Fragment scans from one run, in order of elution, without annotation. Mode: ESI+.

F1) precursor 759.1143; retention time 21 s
121.0649 (35)
122.0674 (3)
138.0905 (14)
622.0281 (100)
623.0329 (14)
624.0349 (4)

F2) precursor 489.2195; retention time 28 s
72.0797 (4)
84.0812 (3)
120.0806 (8)
132.0663 (20)
161.0704 (6)
195.0767 (60)
196.0807 (8)
213.0856 (4)
223.0710 (100)
224.0728 (14)
294.1449 (11)
295.1559 (5)
322.1392 (15)

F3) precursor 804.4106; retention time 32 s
122.0580 (2)
147.1142 (3)
173.0955 (2)
217.0832 (4)
240.0984 (3)
245.0767 (8)
258.1080 (4)
260.1938 (3)
261.2033 (3)
270.1057 (6)
288.1219 (5)
329.1457 (2)
356.1078 (2)
370.2395 (3)
371.2300 (9)
373.1342 (6)
388.2531 (4)
389.1732 (3)
399.1475 (2)
417.1601 (9)
418.1618 (2)
434.1895 (11)
517.2944 (6)
518.3013 (2)
527.2094 (2)
528.2041 (2)
545.2216 (8)
613.2819 (2)
630.3061 (3)
632.3246 (2)
640.3051 (3)
641.2874 (2)
658.3038 (5)
786.4034 (2)
787.3829 (2)
804.4080 (100)

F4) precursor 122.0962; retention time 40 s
77.0391 (49)
79.0542 (34)
80.0563 (5)
95.0491 (21)
103.0537 (68)
104.0583 (9)
105.0450 (13)
105.0697 (100)
106.0728 (16)

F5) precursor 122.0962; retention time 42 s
77.0376 (56)
78.0425 (4)
79.0540 (37)
80.0576 (8)
95.0496 (21)
102.0484 (3)
103.0538 (66)
104.0566 (13)
105.0454 (20)
105.0698 (100)
106.0466 (5)
106.0731 (12)

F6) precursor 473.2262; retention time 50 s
116.0707 (19)
117.0754 (5)
166.0524 (5)
177.0720 (4)
195.0757 (78)
196.0770 (7)
213.0862 (4)
223.0706 (100)
224.0731 (17)
232.1489 (4)
294.1437 (19)
295.1443 (4)
322.1374 (7)

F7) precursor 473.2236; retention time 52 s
116.0705 (15)
122.0607 (4)
161.0724 (3)
195.0766 (64)
196.0784 (6)
223.0713 (100)
224.0738 (15)
294.1463 (8)
322.1378 (8)

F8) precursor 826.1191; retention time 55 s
188.0700 (32)
189.0739 (7)
205.0962 (13)
249.0608 (4)
622.0272 (100)
623.0297 (13)

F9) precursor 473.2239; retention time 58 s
116.0707 (20)
195.0764 (66)
196.0796 (8)
223.0708 (100)
224.0735 (17)
232.1418 (3)
294.1432 (11)
322.1393 (7)

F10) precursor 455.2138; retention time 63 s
86.0602 (5)
116.0730 (6)
122.0601 (4)
132.0645 (12)
149.0731 (3)
161.0743 (6)
167.0804 (4)
179.0806 (6)
195.0764 (100)
196.0793 (13)
223.0720 (96)
224.0720 (10)
232.1457 (4)
233.1460 (3)
237.1234 (4)
294.1406 (9)
322.1401 (5)

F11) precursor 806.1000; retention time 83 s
185.0780 (100)
186.0806 (9)
187.1076 (6)
300.1123 (4)
617.2852 (5)
622.0341 (4)
643.9388 (7)
644.0089 (96)
645.0166 (16)

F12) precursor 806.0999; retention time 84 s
185.0777 (90)
186.0826 (10)
187.1077 (10)
199.1060 (5)
385.2050 (9)
617.2872 (4)
644.0092 (100)
645.0175 (20)
646.0063 (4)
803.3720 (4)
804.4044 (6)

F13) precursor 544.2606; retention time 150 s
70.0651 (5)
86.0957 (6)
102.0559 (3)
181.0605 (7)
187.1079 (100)
188.1113 (8)
199.0715 (4)
217.0813 (31)
245.0759 (36)
300.1906 (6)

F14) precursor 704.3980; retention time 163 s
70.0658 (7)
84.0811 (6)
110.0696 (7)
129.0647 (6)
136.0766 (6)
155.0820 (5)
157.1018 (6)
213.1216 (7)
215.1384 (6)
345.1945 (30)
346.1926 (7)
373.1883 (79)
374.1912 (25)
375.1947 (12)
416.2628 (6)
444.2622 (100)
445.2634 (19)
446.2619 (5)
451.1984 (5)
472.2539 (89)
473.2594 (54)
490.2657 (17)
491.2507 (5)
543.3385 (13)
571.3233 (39)
572.3350 (22)
587.3264 (6)
589.3345 (20)
602.0147 (6)
622.0269 (5)
644.0082 (19)

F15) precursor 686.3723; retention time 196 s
70.0662 (11)
86.0971 (9)
155.0831 (6)
157.0980 (11)
161.0934 (6)
173.0910 (7)
183.1492 (82)
184.1508 (9)
185.0927 (18)
185.1252 (7)
189.0860 (7)
201.1230 (35)
211.1433 (72)
212.1481 (10)
228.1706 (8)
229.1188 (30)
230.1222 (8)
280.1688 (11)
282.1821 (45)
283.1821 (8)
298.1376 (14)
298.1757 (16)
308.1573 (10)
316.1510 (20)
326.1701 (10)
369.2118 (10)
371.2289 (100)
372.2321 (20)
384.2066 (7)
395.1918 (13)
413.2019 (17)
458.2624 (17)
472.2491 (6)
526.2867 (12)
597.3202 (23)
598.3344 (6)

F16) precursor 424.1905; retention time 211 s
105.0713 (7)
116.0696 (5)
121.0988 (6)
124.0738 (9)
135.1209 (4)
175.1134 (7)
179.1177 (4)
180.1014 (100)
181.1035 (10)
187.1169 (4)
188.0723 (5)
213.1277 (5)
229.1585 (4)
245.0641 (4)
251.1765 (4)
303.1688 (13)
304.1803 (5)
329.2109 (32)
330.2110 (4)
341.1176 (4)

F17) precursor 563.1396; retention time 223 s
84.0449 (4)
120.0799 (5)
129.1017 (6)
137.0603 (13)
151.0396 (33)
179.0720 (7)
253.1961 (4)
271.2050 (4)
331.2344 (5)
343.1633 (6)
387.1869 (7)
485.1519 (51)
501.1395 (6)
503.1620 (100)
504.1784 (8)
521.1710 (10)

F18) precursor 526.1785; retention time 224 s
369.1742 (8)
387.1867 (14)
405.1923 (10)
423.2018 (4)
467.1388 (6)
485.1522 (56)
486.1558 (16)
487.1566 (4)
503.1628 (100)
504.1635 (29)
505.1616 (10)
521.1745 (5)

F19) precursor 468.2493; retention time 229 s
110.0700 (4)
126.0205 (5)
248.0956 (6)
285.1599 (21)
286.1622 (5)
343.1647 (18)
344.1723 (100)
345.1750 (25)
468.2487 (6)

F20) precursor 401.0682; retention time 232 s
119.0862 (3)
135.1205 (7)
161.1327 (3)
174.0260 (6)
199.0735 (6)
227.0678 (6)
232.1205 (3)
255.0643 (100)
256.0692 (15)
274.0375 (33)
283.0419 (27)
293.0128 (21)
294.0144 (6)
311.0222 (35)
329.0325 (55)
330.0367 (13)
357.0284 (8)
357.1058 (3)

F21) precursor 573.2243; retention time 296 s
142.9384 (3)
164.9204 (5)
166.0867 (24)
180.1017 (4)
283.0582 (13)
430.1438 (3)
448.1389 (100)
449.1408 (30)
450.1455 (6)
529.2137 (3)
571.2633 (4)

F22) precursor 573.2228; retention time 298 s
164.9207 (4)
166.0871 (29)
167.0937 (4)
283.0578 (19)
284.0653 (6)
448.1382 (100)
449.1428 (38)
538.2468 (4)
571.2576 (10)

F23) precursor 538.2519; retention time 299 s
502.2328 (9)
520.2441 (14)
521.2414 (5)
536.3022 (5)
538.2516 (100)

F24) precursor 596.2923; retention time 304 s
299.1397 (11)
576.2680 (12)
578.2816 (9)
594.2763 (100)
596.2919 (78)

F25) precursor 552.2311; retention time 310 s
95.0834 (4)
136.9211 (5)
147.1176 (3)
149.1311 (4)
161.1319 (6)
163.1487 (12)
175.1475 (9)
201.1638 (8)
339.2672 (3)
357.2776 (17)
395.2274 (64)
396.2272 (24)
397.2309 (4)
411.2235 (4)
413.2369 (83)
414.2412 (16)
415.2441 (5)
431.2452 (33)
432.2488 (9)
449.2529 (6)
450.2608 (4)
493.1935 (98)
494.1958 (28)
495.1945 (7)
511.2027 (100)
512.2043 (28)
513.2069 (10)
529.2150 (48)
530.2195 (10)
531.2181 (4)

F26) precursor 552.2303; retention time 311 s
95.0851 (3)
149.1325 (9)
163.1481 (5)
175.1064 (4)
175.1478 (6)
201.1639 (6)
215.1789 (6)
291.1210 (3)
357.2790 (25)
358.2817 (6)
395.2250 (85)
396.2295 (20)
397.2278 (6)
413.2368 (84)
414.2406 (31)
415.2407 (4)
431.2475 (37)
432.2502 (9)
449.2560 (10)
493.1928 (100)
494.1960 (30)
495.1970 (8)
511.2040 (84)
512.2090 (30)
513.2071 (9)
515.1924 (3)
529.2131 (65)
530.2178 (21)
531.2166 (4)
547.2211 (9)

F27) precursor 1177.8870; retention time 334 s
339.2682 (5)
357.2792 (100)
358.2825 (26)
359.2856 (4)
375.2893 (27)
376.2929 (6)

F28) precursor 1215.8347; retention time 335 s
805.5291 (4)
823.5399 (100)
824.5439 (51)
825.5453 (15)

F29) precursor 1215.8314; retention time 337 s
435.2493 (7)
819.5095 (36)
820.5122 (35)
821.5229 (100)
822.5272 (53)
823.5353 (35)
824.5405 (13)
825.5299 (10)
826.5367 (4)

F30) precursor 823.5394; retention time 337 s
143.0127 (4)
309.2550 (4)
355.2571 (5)
373.2732 (8)
391.2799 (4)
392.2847 (3)
413.2691 (7)
414.2687 (3)
417.2383 (4)
429.2364 (27)
430.2441 (21)
431.2462 (22)
432.2494 (4)
433.2514 (9)
435.2477 (45)
436.2511 (7)
437.2678 (5)
447.2450 (16)
449.2615 (6)
465.2550 (29)
466.2490 (5)
467.2657 (6)
624.3712 (18)
624.8770 (26)
625.3770 (23)
625.8759 (10)
626.3730 (6)
631.8417 (5)
632.3553 (7)
787.5026 (5)
805.5239 (10)
806.5261 (5)
819.5092 (10)
820.5184 (18)
821.5247 (100)
823.5291 (25)

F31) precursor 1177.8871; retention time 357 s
339.2687 (8)
357.2795 (100)
358.2827 (39)
359.2859 (5)
375.2896 (27)
376.2931 (7)
393.3002 (3)
767.5829 (5)
785.5933 (24)
786.5969 (13)
787.6005 (4)

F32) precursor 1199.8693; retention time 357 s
415.2825 (100)
416.2859 (26)
417.2892 (4)
433.2928 (13)
434.2961 (4)
807.5756 (18)
808.5786 (10)

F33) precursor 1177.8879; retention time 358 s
339.2683 (11)
357.2792 (100)
358.2823 (47)
359.2851 (6)
375.2893 (30)
376.2927 (8)
393.2999 (3)
767.5829 (5)
785.5930 (24)
786.5964 (13)
787.6008 (3)

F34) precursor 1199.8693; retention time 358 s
415.2823 (100)
416.2859 (26)
417.2888 (4)
433.2927 (13)
434.2961 (3)
807.5750 (21)
808.5784 (11)
809.5804 (3)

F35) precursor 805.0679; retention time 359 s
357.2793 (29)
358.2827 (8)
413.2666 (18)
414.2708 (5)
415.2823 (100)
416.2859 (20)
433.2928 (13)
608.4189 (5)
608.9193 (5)

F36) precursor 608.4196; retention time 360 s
149.1310 (3)
175.1477 (4)
195.1369 (4)
215.1785 (5)
221.1526 (4)
247.1682 (4)
261.1837 (3)
339.2650 (4)
357.2787 (100)
358.2822 (30)
413.2372 (10)
429.2328 (6)
431.2475 (33)
432.2513 (9)
447.2412 (10)
449.2588 (39)
450.2620 (11)
467.2687 (15)
468.2710 (3)

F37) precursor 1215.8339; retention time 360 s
431.2518 (6)
821.5239 (15)
822.5264 (9)
823.5401 (100)
824.5429 (50)
825.5454 (16)
826.5465 (3)

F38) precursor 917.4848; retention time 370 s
127.0396 (2)
917.4882 (100)

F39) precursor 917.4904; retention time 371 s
169.0479 (2)
917.4869 (100)

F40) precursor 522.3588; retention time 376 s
81.0679 (6)
104.1052 (15)
107.0885 (7)
120.0806 (26)
166.0873 (31)
173.1298 (5)
184.0733 (100)
215.1792 (7)
229.1542 (6)
309.0378 (6)
321.2604 (7)
337.2733 (6)
339.2701 (14)
340.2664 (8)
504.3440 (6)
520.3420 (22)

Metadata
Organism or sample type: Acinonyx jubatus
MS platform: maXis
Method: C18 UHPLC, maXis Q-TOF, positive mode
Treatment: beef-only diet
Material: feces
Extract: 50% methanol
Dataset: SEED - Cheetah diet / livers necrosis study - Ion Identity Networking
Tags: cheetah, liver, diet, food, fecal
